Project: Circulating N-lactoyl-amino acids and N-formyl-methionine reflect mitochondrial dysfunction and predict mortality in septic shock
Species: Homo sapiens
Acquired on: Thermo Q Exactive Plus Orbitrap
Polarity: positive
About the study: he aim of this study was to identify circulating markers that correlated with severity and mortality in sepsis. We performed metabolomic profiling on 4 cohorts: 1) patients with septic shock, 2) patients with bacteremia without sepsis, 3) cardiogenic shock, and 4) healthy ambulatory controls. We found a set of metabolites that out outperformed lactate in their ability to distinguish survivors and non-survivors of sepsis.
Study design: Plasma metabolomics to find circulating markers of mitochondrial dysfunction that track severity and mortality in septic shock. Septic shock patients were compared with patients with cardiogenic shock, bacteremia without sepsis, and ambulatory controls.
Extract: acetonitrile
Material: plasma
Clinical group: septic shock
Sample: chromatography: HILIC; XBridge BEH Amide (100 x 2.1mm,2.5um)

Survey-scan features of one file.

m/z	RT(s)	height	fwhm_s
131.083	266	1.7e5	6
176.092	266	1.6e5	5
261.144	266	1.5e5	6
165.013	266	1.5e5	6
180.063	266	1.4e5	6
196.058	266	1.3e5	5
80.948	266	1.2e5	11
205.154	266	1.2e5	7
228.098	266	1.1e5	7
217.068	266	1.1e5	5
292.174	266	1.1e5	6
215.103	266	1.1e5	6
231.134	266	9.6e4	6
220.108	266	9.1e4	45
136.062	266	7.9e4	19
97.040	266	7.9e4	70
359.124	266	6.7e4	38
221.092	267	7.2e5	10
475.247	267	7.0e5	7
260.053	267	3.2e5	8
257.113	267	2.1e5	6
538.149	267	1.3e5	8
324.080	267	1.2e5	5
137.071	267	1.2e5	13
134.117	267	1.2e5	18
194.079	267	1.1e5	6
82.065	267	8.8e4	8
127.050	267	7.4e4	11
99.066	267	6.2e4	13
488.242	267	6.2e4	5
507.147	267	6.1e4	5
186.112	269	6.9e5	7
88.076	269	6.8e5	16
157.072	269	6.2e5	7
521.195	269	5.0e5	7
138.055	269	4.3e5	10
199.058	269	2.8e5	5
206.040	269	2.6e5	6
175.058	269	2.5e5	7
326.093	269	2.4e5	5
203.081	269	1.9e5	7
257.186	269	1.8e5	6
120.066	269	1.6e5	5
353.191	269	1.4e5	6
175.086	269	1.2e5	7
228.178	269	1.1e5	5
237.183	269	9.2e4	7
321.078	269	8.3e4	6
477.227	269	8.0e4	6
470.095	269	7.7e4	8
242.113	269	7.3e4	6
279.031	269	6.9e4	5
162.076	270	1.0e6	6
535.213	270	9.2e5	5
187.058	270	8.4e5	6
129.102	270	7.1e5	6
277.176	270	6.7e5	5
184.058	270	5.9e5	6
186.076	270	5.4e5	11
551.169	270	5.1e5	11
104.071	270	4.0e5	7
192.102	270	2.7e5	7
165.076	270	2.6e5	5
126.055	270	2.2e5	12
533.197	270	2.1e5	4
245.113	270	2.1e5	7
284.020	270	2.0e5	6
306.001	270	1.9e5	6
275.160	270	1.8e5	7
182.102	270	1.7e5	6
585.270	270	1.6e5	7
423.150	270	1.4e5	13
216.033	270	1.3e5	6
293.080	270	1.2e5	5
103.039	270	1.0e5	6
398.253	270	9.7e4	8
87.044	270	8.7e4	5
351.176	270	8.4e4	5
592.368	270	8.1e4	5
241.117	270	7.8e4	11
235.071	270	6.6e4	5
593.179	270	5.7e4	7
147.077	270	5.7e4	5
442.074	271	1.1e6	5
114.055	271	1.1e6	14
118.050	271	1.0e6	17
230.138	271	7.5e5	7
149.060	271	7.5e5	12
132.065	271	6.1e5	6
185.081	271	5.2e5	12
448.082	271	4.7e5	7
204.044	271	4.3e5	6
210.076	271	3.1e5	13
190.107	271	2.8e5	6
137.060	271	2.3e5	12
250.068	271	2.1e5	5
283.140	271	2.0e5	6
121.028	271	2.0e5	11
184.037	271	1.9e5	5
127.086	271	1.5e5	7
87.057	271	1.3e5	5
182.081	271	1.2e5	7
147.022	271	1.2e5	6
190.045	271	9.4e4	5
170.117	271	9.1e4	6
464.056	271	6.7e4	5
188.049	271	6.6e4	5
553.169	272	8.2e5	7
102.055	272	5.3e5	8
144.065	272	4.4e5	12
74.071	272	3.8e5	7
148.042	272	3.4e5	6
217.118	272	2.5e5	5
159.065	272	1.5e5	7
295.132	272	1.4e5	5
239.100	272	1.2e5	5
167.048	272	8.8e4	6
222.097	273	1.2e6	7
224.112	273	8.6e5	4
200.128	273	7.6e5	5
246.095	273	7.0e5	4
228.117	273	5.9e5	5
85.028	273	5.0e5	7
461.267	273	2.4e5	6
125.003	273	2.4e5	5
102.037	273	2.4e5	6
189.123	273	2.1e5	8
87.026	273	1.7e5	6
240.120	273	1.4e5	5
219.136	273	1.2e5	6
344.206	273	6.5e4	7
418.024	275	7.7e5	13
742.162	275	3.1e5	6
906.224	275	2.8e5	6
505.108	275	2.3e5	15
211.071	275	2.2e5	5
195.113	275	2.1e5	8
470.191	275	2.0e5	5
153.022	275	1.9e5	7
433.999	275	1.3e5	15
542.296	275	1.3e5	6
220.151	275	8.4e4	5
85.011	275	6.7e4	6
485.122	276	2.1e5	7
233.558	276	1.5e5	7
140.016	276	1.4e5	7
629.495	276	1.2e5	7
181.018	276	1.2e5	5
95.049	276	6.9e4	7
125.004	277	9.7e5	6
404.118	277	9.6e5	12
258.024	277	8.9e5	7
126.012	277	7.9e5	8
335.217	277	7.7e5	5
876.167	277	7.2e5	6
167.027	277	6.8e5	8
227.005	277	6.3e5	7
324.058	277	5.8e5	7
338.236	277	4.9e5	5
229.090	277	4.8e5	12
156.022	277	4.7e5	8
184.527	277	4.5e5	8
118.078	277	3.7e5	11
368.048	277	3.0e5	7
203.175	277	3.0e5	5
832.176	277	2.9e5	6
361.233	277	2.8e5	5
140.999	277	2.6e5	6
120.281	277	2.5e5	8
182.025	277	2.2e5	9
85.088	277	2.2e5	9
898.149	277	2.2e5	8
219.074	277	2.0e5	5
277.021	277	1.9e5	5
983.237	277	1.9e5	8
139.032	277	1.9e5	7
167.070	277	1.8e5	12
198.525	277	1.8e5	7
211.028	277	1.6e5	7
319.197	277	1.5e5	8
111.044	277	1.4e5	9
210.020	277	1.3e5	7
109.065	277	1.0e5	11
161.525	277	8.4e4	7
224.115	278	1.2e6	7
328.139	278	5.6e5	14
624.226	278	5.3e5	5
732.184	278	3.6e5	7
183.033	278	3.0e5	9
352.053	278	2.9e5	8
513.214	278	2.7e5	6
243.065	278	2.7e5	8
513.121	278	2.6e5	5
156.011	278	2.4e5	7
334.159	278	2.3e5	14
112.021	278	2.2e5	6
361.069	278	2.0e5	6
273.121	278	1.6e5	5
245.049	278	1.4e5	8
463.805	278	1.2e5	7
273.221	278	1.2e5	7
502.191	278	1.1e5	9
144.095	279	7.8e5	5
260.149	279	5.8e5	7
156.042	279	5.1e5	7
236.162	279	5.0e5	6
144.093	279	2.8e5	5
104.102	279	2.6e5	5
262.178	279	2.5e5	5
182.058	279	1.7e5	9
972.746	279	1.7e5	7
246.133	279	1.6e5	7
309.178	279	1.5e5	5
95.060	279	9.8e4	20
107.060	279	9.2e4	9
562.322	280	5.2e5	8
104.103	280	4.4e5	4
743.175	280	2.8e5	8
317.207	280	2.6e5	6
595.285	280	2.4e5	5
136.075	282	4.6e5	5
503.615	282	3.3e5	4
519.088	282	3.0e5	13
281.198	282	2.3e5	7
621.213	282	1.9e5	8
129.102	283	3.2e5	6
156.077	283	2.8e5	13
708.134	283	2.7e5	8
390.008	283	2.7e5	8
958.217	283	1.8e5	5
457.630	283	1.3e5	7
440.006	283	1.3e5	7
567.277	283	1.1e5	6
141.055	283	1.1e5	9
350.121	283	1.1e5	11
141.041	283	6.6e4	13
197.081	283	6.5e4	5
227.102	283	5.9e4	6
177.134	284	6.2e5	6
215.091	284	2.0e5	7
179.070	284	1.7e5	11
203.150	284	1.1e5	5
199.180	284	5.8e4	14
182.072	285	3.0e5	5
535.174	285	2.6e5	6
251.196	285	8.4e4	6
472.085	286	6.4e5	14
478.093	286	5.4e5	6
72.081	286	3.7e5	6
148.114	286	3.1e5	9
183.078	286	2.8e5	7
226.045	286	2.4e5	6
449.231	286	1.8e5	8
126.066	286	1.5e5	6
168.063	286	1.5e5	7
258.108	286	1.4e5	5
683.113	286	1.2e5	6
643.194	286	1.0e5	7
280.078	286	9.0e4	7
537.153	286	8.9e4	6
240.086	286	8.7e4	5
188.070	286	6.8e4	14
95.049	287	9.7e5	6
411.049	287	9.6e5	6
134.117	287	6.3e5	8
118.065	287	5.3e5	7
121.065	287	3.6e5	7
168.044	287	3.0e5	7
228.010	287	2.9e5	7
348.068	287	2.8e5	7
565.261	287	2.7e5	5
286.128	287	2.6e5	7
201.159	287	2.6e5	6
190.025	287	2.2e5	6
107.049	287	2.0e5	7
438.234	287	1.9e5	6
331.226	287	1.6e5	8
134.060	287	1.4e5	7
724.352	287	1.4e5	5
349.072	287	1.2e5	8
103.054	287	1.2e5	8
427.023	287	1.2e5	7
205.097	287	1.1e5	9
94.065	287	1.1e5	9
550.193	287	1.1e5	5
267.059	287	1.0e5	7
440.116	287	9.9e4	11
100.039	287	8.4e4	7
109.065	287	7.9e4	5
380.095	287	7.9e4	6
164.070	287	7.5e4	6
80.049	289	4.9e5	7
268.090	289	4.8e5	6
196.023	289	4.4e5	7
241.079	289	3.5e5	5
407.075	289	2.8e5	6
219.097	289	1.9e5	7
204.063	289	1.8e5	5
307.026	289	1.7e5	7
408.073	289	1.5e5	5
90.091	289	1.5e5	29
319.100	289	1.4e5	5
157.061	289	1.4e5	12
318.191	289	1.4e5	6
509.176	289	1.2e5	7
160.037	289	1.1e5	6
305.157	289	1.0e5	7
101.071	289	1.0e5	22
247.105	289	9.9e4	6
221.075	289	8.8e4	5
192.049	289	6.6e4	5
73.076	289	6.1e4	15
73.028	289	6.0e4	6
391.101	290	1.1e6	6
486.186	290	9.7e5	6
435.252	290	8.1e5	7
122.081	290	6.6e5	11
204.056	290	4.3e5	7
244.079	290	4.0e5	12
196.108	290	3.6e5	5
350.084	290	3.5e5	6
390.105	290	3.1e5	6
191.102	290	2.9e5	6
213.084	290	2.9e5	6
159.113	290	2.8e5	8
593.179	290	2.3e5	5
118.071	290	1.9e5	8
304.161	290	1.6e5	6
366.058	290	1.4e5	6
628.129	290	1.4e5	4
345.129	290	1.2e5	12
381.187	290	1.1e5	6
139.052	290	1.0e5	5
273.144	290	8.1e4	5
115.069	290	7.0e4	13
585.150	290	7.0e4	5
237.087	290	6.8e4	8
578.187	290	6.1e4	8
181.046	290	5.9e4	6
175.071	291	9.6e5	6
120.090	291	6.4e5	8
453.226	291	4.1e5	6
136.043	291	3.7e5	8
110.060	291	3.4e5	7
188.103	291	2.6e5	7
115.061	291	2.0e5	9
445.181	291	1.9e5	5
307.095	291	1.6e5	5
103.087	291	1.5e5	6
680.248	291	1.4e5	5
134.081	291	1.4e5	6
178.032	291	1.2e5	7
118.094	291	1.1e5	6
162.050	291	1.1e5	8
219.084	291	1.1e5	6
199.108	291	1.0e5	6
245.074	291	1.0e5	9
150.037	291	7.6e4	5
194.102	291	7.0e4	13
252.090	291	6.9e4	12
233.113	291	6.8e4	7
218.150	292	8.2e5	6
157.097	292	7.9e5	7
74.024	292	6.2e5	7
217.118	292	6.1e5	7
119.083	292	5.5e5	7
222.079	292	4.7e5	7
451.210	292	2.8e5	6
98.035	292	2.7e5	11
190.107	292	2.2e5	7
315.105	292	1.7e5	8
73.078	292	1.7e5	7
545.029	292	1.6e5	8
315.127	292	1.4e5	7
400.028	292	1.1e5	6
96.081	292	1.0e5	5
275.171	292	8.3e4	5
211.144	292	8.0e4	5
97.040	292	7.7e4	19
283.082	292	7.7e4	7
523.047	293	9.7e5	8
118.082	293	9.4e5	8
773.076	293	8.1e5	6
398.033	293	8.1e5	8
158.081	293	7.9e5	7
108.011	293	5.7e5	7
493.130	293	4.7e5	6
130.050	293	3.1e5	8
196.072	293	2.7e5	5
228.098	293	2.7e5	5
795.058	293	2.5e5	6
618.144	293	2.4e5	6
176.092	293	1.3e5	9
140.071	293	1.3e5	5
492.182	293	1.2e5	5
368.115	293	1.1e5	5
533.111	293	1.1e5	5
759.571	293	1.0e5	12
670.044	293	9.2e4	6
479.278	293	9.0e4	5
